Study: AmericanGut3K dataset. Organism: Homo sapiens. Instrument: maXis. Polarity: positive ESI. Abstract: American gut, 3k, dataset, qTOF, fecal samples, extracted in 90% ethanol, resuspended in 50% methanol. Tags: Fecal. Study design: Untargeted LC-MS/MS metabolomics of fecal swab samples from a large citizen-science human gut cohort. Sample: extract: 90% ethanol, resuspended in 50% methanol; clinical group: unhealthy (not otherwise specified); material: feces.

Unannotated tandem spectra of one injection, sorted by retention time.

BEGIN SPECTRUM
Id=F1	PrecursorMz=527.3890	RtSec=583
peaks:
135.1008(43)
144.0990(41)
145.1017(53)
189.1684(69)
190.9023(53)
203.1787(50)
218.9200(48)
226.9529(43)
245.0000(47)
265.1059(45)
269.0065(53)
359.1996(53)
468.2526(66)
524.6137(81)
525.2408(79)
525.2971(86)
525.4420(78)
527.3964(100)
END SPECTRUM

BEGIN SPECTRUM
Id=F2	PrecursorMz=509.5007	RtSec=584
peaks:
216.9206(11)
226.2131(29)
243.2365(14)
253.2608(15)
254.2477(72)
271.2730(30)
281.2952(40)
282.2793(100)
299.3032(16)
300.3083(19)
310.3168(15)
327.3340(12)
329.1798(11)
340.1141(11)
399.2415(14)
502.7949(11)
507.2871(13)
509.5053(93)
END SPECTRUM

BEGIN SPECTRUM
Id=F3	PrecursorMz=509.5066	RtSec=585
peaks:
139.0439(10)
168.0256(10)
175.1113(10)
226.2166(12)
226.9544(10)
253.2642(34)
254.2478(72)
271.2656(17)
281.2965(12)
282.2806(34)
296.9912(9)
299.3030(10)
310.3060(29)
324.8939(8)
493.4625(9)
507.3298(10)
507.5685(10)
509.5030(100)
END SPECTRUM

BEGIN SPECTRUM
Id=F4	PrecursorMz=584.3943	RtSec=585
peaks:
81.0325(11)
99.0777(7)
177.1195(7)
213.0140(7)
222.9811(8)
235.1647(9)
242.1583(8)
264.1790(6)
270.3264(7)
271.1076(6)
280.1936(6)
293.1932(7)
319.1467(7)
577.0696(7)
581.4582(7)
582.3645(11)
582.8659(23)
584.3973(100)
END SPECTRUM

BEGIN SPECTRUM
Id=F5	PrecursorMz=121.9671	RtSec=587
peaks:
83.0624(15)
121.9665(100)
END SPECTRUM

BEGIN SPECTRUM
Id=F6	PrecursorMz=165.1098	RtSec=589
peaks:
83.0628(9)
84.0453(6)
102.0143(3)
108.0567(6)
124.0494(4)
124.0883(100)
125.0846(14)
135.0950(4)
147.0888(3)
148.0883(8)
149.0966(3)
165.1133(81)
END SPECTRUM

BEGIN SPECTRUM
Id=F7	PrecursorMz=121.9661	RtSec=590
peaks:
83.0640(14)
105.9581(10)
121.9670(100)
END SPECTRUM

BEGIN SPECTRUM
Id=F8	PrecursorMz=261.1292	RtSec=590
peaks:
90.9792(5)
119.0820(2)
138.0893(3)
150.1042(3)
161.1089(2)
175.0649(3)
176.1151(2)
191.0813(3)
192.1879(3)
218.0647(3)
259.0648(3)
259.1585(2)
261.1297(100)
END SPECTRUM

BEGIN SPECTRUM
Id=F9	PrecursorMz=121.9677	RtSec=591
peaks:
103.0551(17)
108.9490(17)
121.9687(100)
END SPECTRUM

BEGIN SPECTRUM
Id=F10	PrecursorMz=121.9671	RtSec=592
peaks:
95.0720(15)
121.9672(100)
END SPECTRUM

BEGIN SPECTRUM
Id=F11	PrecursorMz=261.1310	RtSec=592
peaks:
121.0780(5)
123.9436(5)
124.0835(6)
135.0901(7)
146.0765(4)
149.0742(4)
162.1063(3)
174.0784(4)
186.0887(6)
188.0783(7)
189.0876(4)
203.0658(6)
214.1324(4)
219.2342(4)
220.1224(4)
221.1103(6)
259.1300(5)
261.1320(100)
END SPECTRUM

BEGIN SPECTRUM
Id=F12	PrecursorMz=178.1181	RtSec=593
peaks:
91.0572(59)
96.0816(71)
111.0943(54)
119.0480(100)
120.0534(68)
123.0957(71)
135.0523(49)
150.1080(51)
159.0915(63)
162.0880(51)
163.0723(88)
176.1154(56)
END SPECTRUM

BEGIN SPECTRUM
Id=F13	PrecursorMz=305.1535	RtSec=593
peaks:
87.9768(4)
91.0546(28)
92.0595(4)
104.0098(5)
138.1068(6)
140.9757(5)
147.0160(5)
170.0282(4)
190.0226(14)
212.2365(10)
213.2458(4)
219.0990(4)
232.0186(4)
246.1209(4)
259.1768(5)
286.1671(4)
303.1470(11)
305.1580(100)
END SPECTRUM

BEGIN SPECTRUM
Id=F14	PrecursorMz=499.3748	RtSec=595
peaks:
90.9775(16)
133.0240(26)
134.0296(5)
147.0104(4)
162.9992(16)
178.9991(9)
243.0467(6)
287.1655(5)
293.1735(5)
362.8791(9)
394.8814(6)
431.2512(7)
457.3347(6)
461.2740(5)
495.8256(5)
496.8291(10)
497.3353(5)
499.3736(100)
END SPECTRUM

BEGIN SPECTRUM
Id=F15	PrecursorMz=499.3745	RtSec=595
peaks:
133.0231(19)
133.1149(6)
196.1898(5)
226.9483(10)
241.1021(5)
263.9325(5)
328.8768(5)
411.3166(6)
457.3400(5)
459.3473(5)
496.3454(6)
496.5818(10)
496.8331(10)
497.2302(8)
497.3315(6)
497.4566(7)
497.5635(6)
499.3741(100)
END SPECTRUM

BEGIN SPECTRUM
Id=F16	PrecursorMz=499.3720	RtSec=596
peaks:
133.0231(11)
168.0506(4)
195.0248(4)
226.9495(13)
295.0942(4)
364.9171(5)
418.9774(4)
426.4172(4)
433.9791(4)
437.2157(4)
457.0024(5)
496.2569(4)
496.3118(7)
496.5627(14)
496.8052(4)
496.8495(4)
497.2018(4)
499.3712(100)
END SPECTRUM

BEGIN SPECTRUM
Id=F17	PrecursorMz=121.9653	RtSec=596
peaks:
121.9658(87)
122.0731(45)
122.0968(100)
END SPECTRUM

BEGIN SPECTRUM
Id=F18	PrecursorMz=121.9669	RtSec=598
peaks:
121.0755(30)
121.9672(100)
122.0715(28)
122.0973(89)
END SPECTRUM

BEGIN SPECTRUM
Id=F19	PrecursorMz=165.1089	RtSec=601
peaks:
83.0613(18)
84.0467(11)
107.0575(10)
123.0657(5)
124.0886(100)
125.0747(22)
137.1030(4)
147.0876(4)
148.0895(36)
165.1129(90)
END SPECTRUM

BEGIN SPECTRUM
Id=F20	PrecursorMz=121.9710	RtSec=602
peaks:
82.0674(100)
END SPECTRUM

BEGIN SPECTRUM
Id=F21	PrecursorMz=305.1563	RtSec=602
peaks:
90.9775(4)
147.0128(9)
155.9680(3)
162.8871(3)
168.0447(6)
170.0255(5)
171.9991(4)
183.1656(3)
190.0194(7)
191.0189(11)
212.2382(3)
215.0026(3)
237.0004(5)
239.0024(4)
263.1300(3)
303.1127(3)
303.1631(4)
305.1559(100)
END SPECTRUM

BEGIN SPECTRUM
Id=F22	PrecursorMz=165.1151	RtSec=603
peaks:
82.0669(4)
83.0625(21)
84.0462(8)
108.0479(4)
123.0850(7)
124.0885(100)
125.0732(12)
125.0936(5)
147.0484(7)
148.0669(5)
148.0873(29)
149.0834(4)
163.0896(4)
165.1153(84)
END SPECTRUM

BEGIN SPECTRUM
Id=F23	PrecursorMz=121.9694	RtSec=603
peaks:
80.0468(16)
82.0667(13)
84.0803(9)
121.9678(100)
END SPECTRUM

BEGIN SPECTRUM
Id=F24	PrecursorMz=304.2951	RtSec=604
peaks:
87.9772(36)
91.0564(100)
104.0087(51)
113.0606(25)
143.9728(25)
147.0132(26)
151.0095(81)
165.9288(22)
168.0343(53)
170.0270(28)
188.0797(24)
188.1215(21)
190.0196(87)
212.2363(48)
213.1329(21)
213.2455(19)
258.0149(29)
262.1134(19)
END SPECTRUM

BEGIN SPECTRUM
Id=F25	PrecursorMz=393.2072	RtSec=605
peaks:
90.9789(22)
144.0586(7)
158.9646(15)
162.9966(4)
168.0454(6)
190.0208(11)
191.0288(5)
198.0717(5)
226.9514(26)
272.9877(7)
306.9844(4)
325.2113(6)
326.8706(5)
350.8173(5)
355.1712(8)
391.1509(8)
391.1943(6)
393.2098(100)
END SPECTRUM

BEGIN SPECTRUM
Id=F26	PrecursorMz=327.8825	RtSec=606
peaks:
90.9779(100)
148.0149(7)
158.9457(7)
158.9664(59)
186.9547(6)
190.0267(4)
193.0945(5)
207.1285(5)
240.9769(4)
244.9853(6)
261.8814(7)
267.1502(9)
283.1498(16)
285.1261(7)
286.9953(7)
288.1370(7)
315.9216(5)
END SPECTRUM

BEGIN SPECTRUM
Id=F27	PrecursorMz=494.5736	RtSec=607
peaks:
80.9507(3)
82.0369(4)
90.9789(11)
129.9884(3)
132.9892(3)
158.9661(14)
190.0200(4)
229.0285(2)
234.0267(2)
258.0069(3)
277.9566(3)
317.1777(3)
325.9932(3)
327.0139(3)
327.8123(3)
454.2648(3)
454.3550(3)
494.5674(100)
END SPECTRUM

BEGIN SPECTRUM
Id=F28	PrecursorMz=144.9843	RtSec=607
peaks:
85.0411(2)
103.9569(2)
104.0445(2)
104.9022(3)
121.9673(100)
122.9736(3)
123.9651(2)
131.9624(18)
133.9592(6)
144.9826(32)
END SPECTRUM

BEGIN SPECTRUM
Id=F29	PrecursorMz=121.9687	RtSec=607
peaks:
95.0628(7)
105.0706(9)
108.0669(8)
121.9678(100)
END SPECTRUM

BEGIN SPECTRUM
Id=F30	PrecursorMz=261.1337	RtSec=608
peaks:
90.9770(21)
126.0250(6)
139.0798(6)
146.0589(4)
148.0139(5)
157.0801(5)
188.0770(5)
191.1234(3)
201.1267(4)
202.0094(6)
217.1139(6)
259.1928(5)
261.1336(100)
END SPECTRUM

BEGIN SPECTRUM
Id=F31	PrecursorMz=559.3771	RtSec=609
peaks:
140.0684(11)
158.9697(19)
162.8918(17)
162.9946(10)
168.0352(9)
226.9553(21)
263.9578(10)
322.9783(11)
402.9928(11)
443.3208(12)
458.2792(14)
491.8500(12)
519.9921(10)
555.8835(14)
556.3195(11)
557.3727(11)
557.5007(44)
559.3798(100)
END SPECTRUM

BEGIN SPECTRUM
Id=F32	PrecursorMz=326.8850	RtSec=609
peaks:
89.0592(6)
90.9788(100)
147.0132(4)
158.9649(42)
163.1001(8)
165.1151(5)
189.0142(4)
190.0067(5)
192.0189(4)
210.1819(5)
243.1069(5)
258.8916(10)
261.1281(5)
295.0912(7)
296.8984(4)
298.1431(4)
299.9345(5)
325.1474(4)
END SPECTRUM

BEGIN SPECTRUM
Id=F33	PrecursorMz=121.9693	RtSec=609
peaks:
121.0830(4)
121.8509(5)
121.9677(100)
122.0518(5)
122.0746(15)
122.0981(35)
END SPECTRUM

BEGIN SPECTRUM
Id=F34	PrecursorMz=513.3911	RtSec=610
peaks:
90.9785(35)
107.9756(34)
147.0418(79)
165.1015(26)
175.0333(26)
177.0127(27)
191.0302(25)
203.9394(27)
349.1190(36)
366.1565(28)
399.1202(26)
443.0026(33)
457.3435(34)
467.0899(37)
510.3938(28)
511.2740(26)
511.3631(26)
513.3953(100)
END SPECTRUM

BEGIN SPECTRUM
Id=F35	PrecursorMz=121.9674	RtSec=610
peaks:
121.9684(100)
122.1000(16)
END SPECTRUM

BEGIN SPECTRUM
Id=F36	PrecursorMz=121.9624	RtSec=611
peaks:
83.0598(18)
105.0723(25)
121.9652(100)
END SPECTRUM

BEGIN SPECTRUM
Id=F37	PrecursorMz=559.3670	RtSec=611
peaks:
158.9671(47)
162.0570(62)
184.9814(43)
198.9561(47)
219.0938(41)
222.9837(46)
228.9559(54)
272.1941(49)
283.2697(46)
352.9009(61)
371.3866(70)
393.0118(50)
434.9869(49)
514.1747(39)
515.3069(57)
520.2764(39)
556.3880(39)
557.4992(100)
END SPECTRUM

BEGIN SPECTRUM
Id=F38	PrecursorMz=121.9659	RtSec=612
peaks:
80.0504(21)
121.9668(100)
END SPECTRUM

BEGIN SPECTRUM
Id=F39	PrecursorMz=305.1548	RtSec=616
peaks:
87.9795(5)
91.0559(8)
104.0094(13)
105.0043(4)
147.0193(5)
151.0115(7)
167.1081(4)
168.0355(18)
170.0279(4)
184.8958(9)
190.0112(7)
204.1236(4)
212.2375(10)
213.0560(6)
235.1267(6)
258.0079(8)
260.8881(6)
305.1587(100)
END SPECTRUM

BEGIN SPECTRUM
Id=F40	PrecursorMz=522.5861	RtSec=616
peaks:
90.9784(38)
147.0162(22)
190.0178(20)
190.9008(18)
191.0164(25)
216.9225(72)
218.0169(18)
226.9523(27)
230.9922(18)
254.0474(19)
276.0208(18)
312.9323(18)
340.2091(18)
356.9758(25)
454.9969(19)
461.3654(20)
479.3198(100)
480.3337(27)
END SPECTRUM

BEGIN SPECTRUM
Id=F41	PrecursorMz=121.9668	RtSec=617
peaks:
121.0755(16)
121.9678(100)
122.0617(19)
END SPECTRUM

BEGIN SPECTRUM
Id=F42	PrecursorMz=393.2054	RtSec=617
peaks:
80.9502(5)
87.9792(4)
104.0085(4)
122.9702(6)
126.0911(6)
158.9644(28)
190.0126(4)
190.9736(3)
226.1188(5)
226.9503(15)
247.1194(4)
257.0990(6)
258.0074(4)
275.1566(6)
326.0006(4)
391.1935(14)
391.2798(4)
393.2098(100)
END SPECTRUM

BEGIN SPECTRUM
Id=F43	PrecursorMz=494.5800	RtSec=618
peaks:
87.9797(69)
90.9751(74)
98.9837(48)
101.0725(41)
107.0839(36)
189.0111(36)
190.0174(44)
191.8977(54)
233.0352(62)
235.1344(43)
253.2668(39)
258.9621(36)
267.1277(38)
310.0761(100)
324.1272(43)
326.8958(57)
451.3891(36)
492.5477(56)
END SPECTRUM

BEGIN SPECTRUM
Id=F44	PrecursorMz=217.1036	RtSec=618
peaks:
80.9356(6)
80.9507(29)
82.9482(5)
90.9770(20)
133.0756(7)
151.9376(6)
157.0508(10)
176.1184(11)
199.1197(5)
215.1266(5)
217.1028(100)
END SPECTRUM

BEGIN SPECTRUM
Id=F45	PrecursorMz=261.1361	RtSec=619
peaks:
90.9765(12)
122.0584(2)
144.0446(2)
175.0647(4)
202.0576(3)
203.0865(2)
261.1328(100)
END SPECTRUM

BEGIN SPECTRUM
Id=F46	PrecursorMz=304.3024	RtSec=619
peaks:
80.9499(5)
91.0567(7)
104.0086(7)
106.0018(9)
107.9692(7)
148.0125(5)
151.0109(10)
155.9623(15)
168.0406(20)
170.0250(17)
190.0181(22)
212.2355(24)
218.0815(6)
234.8988(6)
237.0378(5)
255.9131(8)
258.0148(5)
304.2988(100)
END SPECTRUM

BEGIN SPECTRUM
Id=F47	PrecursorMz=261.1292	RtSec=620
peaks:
90.9767(4)
126.0290(4)
175.0622(3)
179.1061(3)
193.8759(3)
220.1527(3)
261.1297(100)
END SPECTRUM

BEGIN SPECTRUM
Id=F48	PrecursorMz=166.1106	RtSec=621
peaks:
84.0546(5)
108.0429(4)
122.0920(2)
124.0880(100)
125.0809(10)
126.1587(2)
148.0884(12)
149.0805(7)
149.1967(5)
150.0687(2)
END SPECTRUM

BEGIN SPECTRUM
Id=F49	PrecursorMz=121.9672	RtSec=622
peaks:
79.0541(10)
121.9664(100)
END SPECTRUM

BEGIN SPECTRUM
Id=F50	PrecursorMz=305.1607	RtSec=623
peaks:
82.0299(5)
87.9810(4)
90.9781(7)
91.0573(8)
136.1191(5)
151.0095(4)
155.0812(4)
155.9627(7)
168.0391(12)
170.0292(13)
190.0220(30)
235.1106(5)
236.9895(6)
258.0040(7)
280.0237(6)
291.0411(7)
294.8913(7)
305.1563(100)
END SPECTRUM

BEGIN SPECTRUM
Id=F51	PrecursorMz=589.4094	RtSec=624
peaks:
164.9574(11)
178.1259(14)
214.1518(9)
226.9595(13)
233.0196(14)
266.9409(10)
288.9443(12)
324.0744(9)
352.9038(17)
370.2386(14)
380.9987(10)
524.1061(10)
524.8407(11)
546.9742(12)
585.5146(12)
587.4143(14)
587.5463(92)
589.4029(100)
END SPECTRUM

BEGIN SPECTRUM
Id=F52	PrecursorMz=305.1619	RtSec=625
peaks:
91.0522(48)
104.0051(25)
147.0119(20)
161.8563(34)
164.0952(33)
168.0401(26)
170.0293(45)
178.0630(24)
190.0138(100)
205.1101(32)
212.2388(65)
220.1169(26)
259.0079(27)
259.0551(27)
265.1366(26)
303.1415(58)
303.3092(25)
END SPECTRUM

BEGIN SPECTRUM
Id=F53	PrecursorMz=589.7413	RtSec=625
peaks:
81.0330(9)
101.0768(8)
102.1065(10)
173.1496(8)
214.1540(7)
216.9215(18)
247.0923(8)
266.8489(8)
273.1828(7)
330.0459(9)
369.0209(8)
375.1203(10)
387.0194(9)
400.2695(8)
519.8361(8)
587.4118(10)
587.5479(100)
589.7365(52)
END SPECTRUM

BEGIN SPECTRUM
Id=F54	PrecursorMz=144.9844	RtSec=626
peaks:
85.0411(3)
121.9668(100)
123.9655(6)
131.9624(43)
144.9822(29)
END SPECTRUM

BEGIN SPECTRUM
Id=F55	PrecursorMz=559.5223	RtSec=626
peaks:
123.0962(5)
124.0896(4)
147.0136(4)
170.0188(4)
180.1189(4)
199.1460(4)
217.0487(5)
221.1446(3)
222.9825(3)
326.9971(4)
376.9955(4)
510.8739(4)
516.0027(4)
541.4055(5)
556.4394(4)
557.3773(7)
557.4407(7)
559.5170(100)
END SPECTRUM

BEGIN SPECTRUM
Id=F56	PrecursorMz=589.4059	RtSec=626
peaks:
81.0344(7)
157.1225(10)
181.0115(7)
191.0069(8)
226.9425(8)
227.1994(9)
233.0225(17)
235.9690(8)
264.1901(13)
293.0767(7)
349.0170(7)
425.1768(10)
426.1521(7)
438.1984(7)
587.4305(9)
587.5519(100)
587.7996(7)
589.4069(61)
END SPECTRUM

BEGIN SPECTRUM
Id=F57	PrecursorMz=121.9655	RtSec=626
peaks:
121.0798(17)
121.9670(100)
122.0631(34)
122.0939(11)
END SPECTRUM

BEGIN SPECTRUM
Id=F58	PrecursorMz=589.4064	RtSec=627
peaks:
90.9752(20)
115.1124(15)
161.0213(9)
217.9075(10)
232.0394(9)
244.0789(9)
280.9968(9)
286.9969(9)
298.9815(9)
313.1988(11)
353.0736(11)
371.2148(9)
454.9100(8)
471.9904(9)
486.2752(11)
545.0757(9)
587.5555(100)
589.4055(86)
END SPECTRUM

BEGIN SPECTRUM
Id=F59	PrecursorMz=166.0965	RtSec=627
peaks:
83.0638(2)
107.0111(3)
122.0818(2)
123.0950(2)
124.0879(65)
125.0725(4)
125.0932(6)
126.0656(3)
148.0897(9)
150.0771(4)
164.1286(3)
166.0972(100)
END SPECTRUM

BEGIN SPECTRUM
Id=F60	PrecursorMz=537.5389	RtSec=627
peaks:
82.0746(10)
147.0135(16)
190.0196(13)
226.9499(21)
281.2959(24)
282.2789(100)
283.2841(37)
298.9697(12)
299.3011(9)
324.9870(13)
355.2044(10)
357.1829(10)
367.1740(12)
399.1133(9)
468.9813(11)
479.3246(16)
535.3450(11)
537.5349(85)
END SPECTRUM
